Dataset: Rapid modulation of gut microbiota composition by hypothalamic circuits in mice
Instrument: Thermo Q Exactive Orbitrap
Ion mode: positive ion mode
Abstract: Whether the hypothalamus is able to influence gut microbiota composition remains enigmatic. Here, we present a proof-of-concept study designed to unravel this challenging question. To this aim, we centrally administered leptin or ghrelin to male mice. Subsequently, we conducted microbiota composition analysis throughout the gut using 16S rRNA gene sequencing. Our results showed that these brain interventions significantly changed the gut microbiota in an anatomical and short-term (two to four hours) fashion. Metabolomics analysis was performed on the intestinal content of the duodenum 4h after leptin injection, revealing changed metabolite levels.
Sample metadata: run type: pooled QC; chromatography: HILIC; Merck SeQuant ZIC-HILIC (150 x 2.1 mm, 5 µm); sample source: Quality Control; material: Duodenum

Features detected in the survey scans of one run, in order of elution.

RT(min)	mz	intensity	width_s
27.73	195.0053	2.1e4	38
27.73	110.0547	2.1e4	176
27.73	376.2951	2.0e4	74
27.78	82.0481	8.4e5	26
27.78	96.0573	6.2e4	48
27.84	60.0446	4.7e5	19
27.84	426.3207	2.5e4	19
27.84	124.0392	2.3e4	138
27.89	116.0705	8.1e5	13
27.89	83.0809	2.3e5	26
27.89	183.9887	8.3e4	241
27.89	502.4974	3.9e4	205
27.89	191.9620	3.4e4	132
27.89	369.2628	2.1e4	64
27.89	162.0759	2.0e4	45
27.89	110.5214	2.0e4	19
27.89	207.1589	2.0e4	35
27.94	137.0457	6.7e5	39
27.94	141.1133	3.0e5	109
27.94	189.8881	5.1e4	144
27.94	199.9170	4.5e4	209
27.94	84.0442	4.3e4	32
27.94	242.9406	2.7e4	48
27.94	95.0851	2.5e4	257
27.94	158.9482	2.3e4	183
28.00	96.0636	4.6e5	39
28.00	67.0418	4.1e5	55
28.00	79.9898	3.9e5	35
28.00	82.0527	9.0e4	87
28.00	257.9335	4.8e4	199
28.00	318.8861	3.8e4	96
28.00	393.2966	2.8e4	93
28.00	121.0588	2.0e4	39
28.05	171.9592	2.3e4	87
28.10	114.0620	3.5e4	39
28.10	79.0212	2.5e4	118
28.16	66.0340	2.2e5	77
28.16	145.9791	2.4e4	45
28.16	183.9843	2.0e4	51
28.21	83.0804	2.9e5	26
28.21	84.0442	6.3e4	16
28.21	111.0201	4.6e4	45
28.27	328.9148	3.2e4	122
28.27	140.0705	2.6e4	173
28.27	83.0853	2.2e4	13
28.27	140.1069	2.1e4	116
28.27	151.0581	2.1e4	19
28.27	187.1262	2.0e4	77
28.32	84.0573	8.4e5	42
28.32	108.0681	6.0e5	13
28.32	83.0402	3.0e5	61
28.32	211.9517	6.8e4	151
28.32	81.0253	5.9e4	103
28.32	308.8573	3.4e4	93
28.32	170.9608	2.8e4	141
28.32	126.1276	2.1e4	106
28.37	107.9667	9.1e5	55
28.37	116.0705	8.8e5	32
28.37	90.0549	7.8e5	19
28.37	172.9562	3.8e5	151
28.37	61.0399	2.4e5	42
28.37	241.0015	2.1e5	244
28.37	60.0810	1.8e5	35
28.37	81.0472	1.5e5	61
28.37	138.9952	1.3e5	218
28.37	180.9896	9.1e4	276
28.37	95.0635	5.9e4	55
28.37	110.0600	4.2e4	58
28.37	335.8765	3.4e4	71
28.37	131.5334	2.8e4	42
28.37	252.9781	2.8e4	109
28.37	95.0355	2.8e4	408
28.37	353.8289	2.3e4	87
28.37	123.0996	2.0e4	154
28.42	83.0807	3.3e5	29
28.42	215.9839	3.4e4	87
28.42	305.8051	2.2e4	128
28.48	76.0393	2.6e5	160
28.48	310.8547	2.5e4	71
28.48	90.0941	2.2e4	128
28.53	102.0913	7.8e5	103
28.53	94.0525	5.6e5	125
28.53	215.9791	1.2e5	176
28.53	377.3235	2.6e4	119
28.53	351.8318	2.4e4	71
28.53	758.5673	2.4e4	109
28.53	265.8179	2.0e4	45
28.53	204.0865	2.0e4	32
28.59	74.0964	9.5e5	48
28.59	137.0457	5.0e5	58
28.59	213.9827	4.5e5	154
28.59	110.0200	3.0e5	135
28.59	120.0556	2.5e5	327
28.59	232.9114	1.4e5	151
28.59	174.9532	1.3e5	119
28.59	81.0485	4.8e4	45
28.59	131.9292	2.8e4	176
28.59	283.1033	2.6e4	221
28.59	154.0974	2.1e4	39
28.59	156.0653	2.1e4	39
28.59	263.0241	2.0e4	42
28.64	130.1589	7.2e5	19
28.64	88.0392	6.5e5	87
28.64	249.8436	4.8e4	144
28.64	110.5217	3.5e4	64
28.64	310.3100	2.1e4	64
28.69	369.3509	4.0e4	22
28.69	203.1387	2.6e4	64
28.75	60.0446	8.2e5	64
28.75	108.0681	6.2e5	39
28.75	72.0808	2.3e5	64
28.75	96.0574	6.8e4	77
28.75	142.0862	2.3e4	77
28.75	195.0876	2.2e4	55
28.80	67.0418	4.3e5	67
28.80	84.0442	8.5e4	32
28.80	81.0646	5.4e4	48
28.80	197.9798	3.0e4	160
28.80	201.8648	3.0e4	93
28.80	234.9093	2.9e4	38
28.80	848.7664	2.6e4	48
28.85	130.0498	9.9e4	128
28.85	191.8852	3.5e4	116
28.85	130.5333	2.2e4	55
28.91	60.0810	1.8e5	77
28.91	85.0671	1.3e5	99
28.91	87.0552	5.5e4	80
28.96	82.0481	7.8e5	67
28.96	61.0399	2.5e5	19
28.96	83.0714	5.5e4	54
28.96	214.9863	2.9e4	138
28.96	81.0514	2.2e4	32
29.01	89.5066	3.7e4	96
29.01	79.0213	2.9e4	39
29.07	60.0447	8.1e5	16
29.07	102.0661	6.2e4	74
29.07	95.0634	5.8e4	19
29.07	108.0573	3.7e4	32
29.07	131.5334	3.5e4	32
29.07	182.1385	3.3e4	61
29.07	341.9230	3.2e4	83
29.07	242.8913	2.6e4	157
29.07	159.1239	2.3e4	61
29.07	352.2953	2.2e4	51
29.07	166.0974	2.1e4	77
29.12	137.0457	4.8e5	51
29.12	83.0403	3.8e5	74
29.12	72.0808	2.6e5	35
29.12	230.9147	2.4e5	183
29.12	101.0709	1.2e5	90
29.12	82.0527	8.4e4	42
29.12	211.9874	4.3e4	71
29.12	217.9791	4.0e4	42
29.12	188.9269	3.4e4	112
29.12	203.8620	3.1e4	93
29.12	228.9195	2.6e4	51
29.12	244.8883	2.5e4	84
29.17	60.0447	8.4e5	35
29.17	110.5218	2.8e4	38
29.17	355.2832	2.8e4	74
29.17	220.8884	2.3e4	125
29.17	252.9783	2.2e4	19
29.17	169.0606	2.1e4	32
29.23	83.0455	3.3e4	58
29.28	113.0344	2.9e4	83
29.28	109.0223	2.9e4	45
29.28	109.5215	2.1e4	29
29.28	206.9148	2.1e4	71
29.34	150.0582	1.2e5	54
29.34	85.0606	5.7e4	170
29.34	141.9581	5.1e4	58
29.34	183.9850	2.0e4	54
29.39	74.0965	9.1e5	35
29.39	108.0681	6.1e5	35
29.39	88.0756	4.6e5	26
29.39	79.9898	3.6e5	71
29.39	95.0572	5.8e4	116
29.39	246.8887	3.3e4	144
29.39	283.1031	2.3e4	16
29.39	224.1853	2.3e4	106
29.39	146.1368	2.2e4	199
29.39	169.0971	2.1e4	54
29.39	377.7822	2.0e4	35
29.44	83.0631	5.9e5	71
29.44	82.0527	7.5e4	32
29.55	83.0811	2.2e5	35
29.55	66.0340	1.8e5	29
29.76	130.0499	4.5e4	87
29.81	90.0549	8.4e5	23
29.81	67.0418	3.1e5	26
29.81	167.9224	2.6e4	39
29.81	97.0633	2.4e4	23
29.87	105.0424	9.4e5	26
29.87	215.9840	2.1e4	87
30.03	74.0964	8.3e5	39
30.03	96.0637	4.2e5	32
30.03	82.0526	7.5e4	35
30.08	88.0392	8.3e5	93
30.08	108.0681	6.0e5	64
30.08	94.0525	4.4e5	68
30.08	137.0457	3.8e5	45
30.35	105.0423	7.5e5	16
30.35	64.0160	7.0e5	26
30.35	81.0422	1.0e5	19
30.40	110.0599	2.7e4	96
30.46	84.0442	6.6e4	19
30.46	95.0633	4.9e4	87
30.51	96.0637	4.2e5	16
30.51	60.0447	3.4e5	35
30.57	90.0549	8.8e5	29
30.57	74.0964	8.4e5	32
30.57	82.0481	7.4e5	26
30.57	88.0756	4.7e5	42
30.57	79.9898	3.6e5	48
30.57	67.0418	2.8e5	48
30.57	76.0393	1.8e5	13
30.57	66.0340	1.7e5	126
30.57	81.0425	1.4e5	35
30.62	81.0425	1.1e5	35
30.78	82.0526	6.8e4	19
30.78	270.1907	2.1e4	64
30.83	130.1590	7.8e5	61
30.83	84.0574	4.7e5	35
30.83	96.0636	4.0e5	16
30.83	137.0457	3.3e5	19
30.83	67.0418	2.6e5	16
30.89	83.0809	1.5e5	42
30.89	744.5518	2.2e4	100
30.94	104.1069	4.8e5	16
30.94	88.0756	4.5e5	23
30.94	83.0403	1.6e5	55
31.00	108.0681	6.0e5	61
31.00	72.0808	2.6e5	97
31.00	84.0442	7.3e4	32
31.05	90.0549	9.5e5	19
31.05	94.0525	4.3e5	19
31.05	137.0457	3.5e5	23
31.05	76.0393	1.8e5	35
31.10	96.0636	4.0e5	29
31.16	60.0448	2.3e5	19
31.26	105.0424	9.2e5	16
31.26	84.0574	4.5e5	16
31.26	96.0573	5.5e4	32
31.32	84.0443	6.9e4	32
31.32	82.0526	6.8e4	19
31.32	108.0574	2.9e4	16
31.37	95.0643	5.3e4	29
31.43	74.0964	8.7e5	16
31.43	83.0399	1.5e5	26
31.48	88.0756	5.1e5	74
31.48	102.0913	4.8e5	42
31.53	79.0292	4.3e5	13
31.53	67.0418	2.6e5	39
31.53	82.0526	7.7e4	13
31.53	425.2864	2.4e4	100
31.53	207.1590	2.3e4	174
31.59	83.0812	1.1e5	29
31.64	90.0549	9.0e5	13
31.64	114.0620	2.4e4	77
31.69	82.0481	6.9e5	65
31.69	84.0574	4.8e5	45
31.69	76.0393	1.8e5	55
31.69	83.0806	1.6e5	48
31.69	61.0399	1.2e5	90
31.69	130.0499	3.7e4	52
31.75	96.0637	4.1e5	68
31.75	108.0574	3.5e4	39
31.80	105.0424	7.9e5	13
31.80	83.0798	8.1e4	13
31.86	72.0808	2.8e5	71
31.86	67.0418	2.7e5	16
31.91	94.0525	4.3e5	32
31.91	137.0457	3.6e5	19
31.91	82.0526	7.1e4	19
31.91	166.0723	2.1e4	71
31.96	60.0447	3.6e5	39
31.96	110.0599	2.6e4	64
32.02	66.0340	1.6e5	13
32.02	84.0443	8.5e4	45
32.02	268.1748	2.3e4	35
32.07	108.0681	5.9e5	16
32.07	79.0291	4.9e5	48
32.07	96.0573	5.3e4	26
32.07	130.0498	3.3e4	23
32.12	90.0549	9.8e5	29
32.18	82.0481	7.2e5	29
32.18	110.0598	3.3e4	23
32.18	136.0869	2.2e4	39
32.23	88.0392	9.5e5	48
32.23	105.0423	8.8e5	13
32.39	90.0549	9.4e5	16
32.39	114.0618	2.1e4	16
32.45	108.0681	6.0e5	36
32.45	137.0457	3.4e5	19
32.45	83.0804	1.8e5	19
32.50	83.0395	1.5e5	45
32.55	96.0573	5.2e4	29
32.55	83.0672	4.8e4	39
32.61	82.0526	7.3e4	19
32.66	94.0525	4.1e5	19
32.77	74.0964	8.9e5	23
32.77	60.0446	3.6e5	16
32.77	84.0442	7.8e4	16
32.82	82.0526	7.1e4	13
